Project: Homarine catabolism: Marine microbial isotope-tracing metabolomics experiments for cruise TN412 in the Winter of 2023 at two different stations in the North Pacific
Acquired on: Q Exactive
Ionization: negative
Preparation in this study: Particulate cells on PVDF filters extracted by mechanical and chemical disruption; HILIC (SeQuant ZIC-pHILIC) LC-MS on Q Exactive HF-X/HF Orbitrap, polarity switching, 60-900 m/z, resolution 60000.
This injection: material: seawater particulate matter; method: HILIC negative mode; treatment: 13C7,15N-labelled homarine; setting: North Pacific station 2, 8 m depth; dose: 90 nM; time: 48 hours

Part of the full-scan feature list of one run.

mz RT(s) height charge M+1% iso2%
61.027 1343 5.2e4 - - -
256.911 1344 5.2e4 - - -
95.979 1345 4.2e4 - - -
246.930 1346 4.6e4 - - -
141.066 1347 4.2e4 - - -
135.944 1347 4.3e5 - - -
96.044 1348 4.5e4 - - -
111.936 1349 4.8e4 - - -
178.073 1349 4.1e4 - - -
125.071 1349 4.0e4 - - -
113.035 1350 1.8e5 - - -
184.937 1350 1.1e5 - - -
204.089 1350 5.9e4 - - -
200.094 1350 5.4e4 - - -
156.041 1350 4.3e4 - - -
125.035 1351 2.9e5 - - -
111.019 1351 2.4e5 - - -
116.024 1351 2.3e5 - - -
89.013 1351 2.1e5 - - -
213.074 1351 1.3e5 - - -
134.071 1351 1.3e5 - - -
117.020 1351 1.2e5 - - -
193.073 1351 1.1e5 - - -
147.030 1351 9.3e4 - - -
203.093 1351 9.3e4 - - -
185.083 1351 8.5e4 - - -
156.056 1351 7.6e4 - - -
162.078 1351 6.3e4 - - -
230.105 1351 6.2e4 - - -
155.035 1351 5.8e4 - - -
181.072 1351 5.7e4 - - -
243.100 1351 5.5e4 - - -
99.055 1351 5.2e4 - - -
226.073 1351 4.5e4 - - -
139.061 1351 4.4e4 - - -
229.084 1351 4.1e4 - - -
123.030 1352 6.4e4 - - -
148.062 1352 4.6e4 - - -
118.040 1353 3.9e5 - - -
146.054 1353 6.1e4 - - -
96.019 1353 5.2e4 - - -
83.032 1353 4.6e4 - - -
196.062 1353 4.4e4 - - -
211.073 1353 4.3e4 - - -
241.084 1353 4.2e4 - - -
192.077 1353 4.1e4 - - -
61.027 1354 5.1e4 - - -
185.046 1354 4.2e4 - - -
232.084 1355 4.7e4 - - -
121.059 1355 4.1e4 - - -
164.057 1355 3.9e4 - - -
111.055 1356 2.4e5 - - -
315.884 1356 4.3e4 - - -
249.970 1356 3.9e4 - - -
174.974 1357 4.1e4 - - -
236.915 1359 5.9e4 - - -
245.914 1360 5.3e4 - - -
122.967 1361 1.3e5 - - -
228.932 1361 8.3e4 - - -
80.011 1361 4.2e4 - - -
203.093 1362 5.0e4 - - -
256.911 1363 5.7e4 - - -
81.045 1368 4.2e5 - - -
220.916 1370 4.4e4 - - -
61.017 1371 3.8e5 - - -
116.927 1372 2.7e5 - - -
122.967 1372 9.0e4 - - -
203.928 1372 7.2e4 - - -
61.027 1374 7.2e4 - - -
232.084 1374 4.9e4 - - -
226.073 1375 4.3e4 - - -
148.062 1375 4.2e4 - - -
213.074 1377 1.2e5 - - -
162.959 1377 9.9e4 - - -
61.002 1377 1.3e5 - - -
214.081 1377 1.2e5 - - -
220.084 1377 4.7e4 - - -
129.055 1378 4.3e4 - - -
211.912 1382 5.3e4 - - -
241.084 1382 4.4e4 - - -
125.071 1383 6.2e4 - - -
183.067 1383 5.2e4 - - -
137.071 1383 4.0e4 - - -
64.018 1383 4.0e4 - - -
73.016 1384 2.7e5 - - -
143.035 1384 6.4e4 - - -
78.918 1384 5.0e4 - - -
118.004 1384 4.9e4 - - -
109.003 1384 4.6e4 - - -
66.017 1385 4.2e4 - - -
144.019 1387 4.9e4 - - -
122.071 1387 4.7e4 - - -
117.091 1387 4.2e4 - - -
199.170 1387 4.0e4 - - -
89.013 1388 1.5e5 - - -
210.059 1389 1.5e5 - - -
68.024 1390 4.6e4 - - -
132.039 1390 4.2e4 - - -
157.011 1392 4.0e4 - - -
150.959 1392 6.2e4 - - -
61.001 1393 2.7e5 - - -
99.008 1393 4.1e4 - - -
148.961 1394 3.9e5 - - -
96.969 1394 1.5e5 - - -
73.028 1394 1.4e5 - - -
262.902 1394 5.8e4 - - -
93.019 1395 5.3e4 - - -
155.036 1395 4.2e4 - - -
134.981 1396 1.3e5 - - -
190.974 1396 1.2e5 - - -
141.000 1397 8.3e4 - - -
190.918 1397 7.2e4 - - -
198.956 1397 4.0e4 - - -
133.984 1398 1.1e5 - - -
222.930 1398 9.7e4 - - -
132.983 1399 4.2e5 - - -
75.993 1399 2.5e5 - - -
87.044 1399 1.4e5 - - -
272.924 1399 7.1e4 - - -
191.975 1399 5.1e4 - - -
206.952 1400 1.7e5 - - -
174.940 1400 7.9e4 - - -
192.972 1400 5.6e4 - - -
98.024 1401 4.4e5 - - -
214.081 1403 1.2e5 - - -
98.966 1404 4.5e4 - - -
146.046 1405 4.5e4 - - -
256.947 1406 5.3e4 - - -
169.061 1406 4.6e4 - - -
68.024 1406 4.4e4 - - -
215.093 1406 4.1e4 - - -
174.041 1406 4.0e4 - - -
222.915 1406 4.0e4 - - -
256.891 1406 3.9e4 - - -
214.080 1407 1.3e5 - - -
121.059 1407 4.2e4 - - -
212.017 1407 4.1e4 - - -
96.008 1408 4.3e5 - - -
208.950 1408 5.7e4 - - -
176.082 1408 5.6e4 - - -
129.055 1408 4.5e4 - - -
142.061 1408 4.4e4 - - -
117.928 1408 4.4e4 - - -
100.039 1409 1.2e5 - - -
61.036 1409 6.5e4 - - -
87.027 1409 4.2e4 - - -
231.089 1409 4.0e4 - - -
229.084 1409 3.9e4 - - -
61.017 1410 3.4e5 - - -
132.039 1411 5.1e4 - - -
246.100 1411 5.0e4 - - -
198.052 1411 4.5e4 - - -
116.927 1413 2.9e5 - - -
77.013 1413 4.6e4 - - -
61.005 1413 4.5e4 - - -
112.984 1418 6.6e4 - - -
160.062 1419 9.8e4 - - -
90.018 1419 4.9e4 - - -
183.067 1419 4.5e4 - - -
112.022 1419 4.3e4 - - -
121.059 1419 4.2e4 - - -
148.062 1421 4.3e4 - - -
63.961 1422 7.3e4 - - -
228.932 1422 7.1e4 - - -
106.016 1422 6.5e4 - - -
213.074 1423 1.3e5 - - -
164.057 1423 4.7e4 - - -
118.004 1424 7.3e4 - - -
156.056 1424 5.8e4 - - -
238.949 1424 4.0e4 - - -
191.975 1425 4.3e4 - - -
197.068 1425 4.0e4 - - -
153.041 1426 6.3e4 - - -
61.001 1427 2.9e5 - - -
117.020 1427 1.5e5 - - -
80.000 1427 5.8e4 - - -
214.081 1428 1.1e5 - - -
228.089 1428 6.8e4 - - -
90.018 1428 6.5e4 - - -
149.962 1428 6.1e4 - - -
109.941 1428 4.6e4 - - -
121.051 1429 3.9e5 - - -
172.051 1429 1.0e5 - - -
142.040 1429 9.1e4 - - -
95.060 1429 8.5e4 - - -
174.078 1429 8.0e4 - - -
143.035 1429 6.7e4 - - -
106.016 1429 6.7e4 - - -
226.073 1429 6.6e4 - - -
145.040 1429 6.3e4 - - -
80.024 1429 6.2e4 - - -
64.005 1429 5.8e4 - - -
179.045 1429 5.8e4 - - -
163.025 1429 5.5e4 - - -
204.052 1429 5.2e4 - - -
210.078 1429 4.5e4 - - -
165.049 1429 4.2e4 - - -
115.029 1430 8.7e4 - - -
94.963 1430 7.0e4 - - -
205.159 1430 5.6e4 - - -
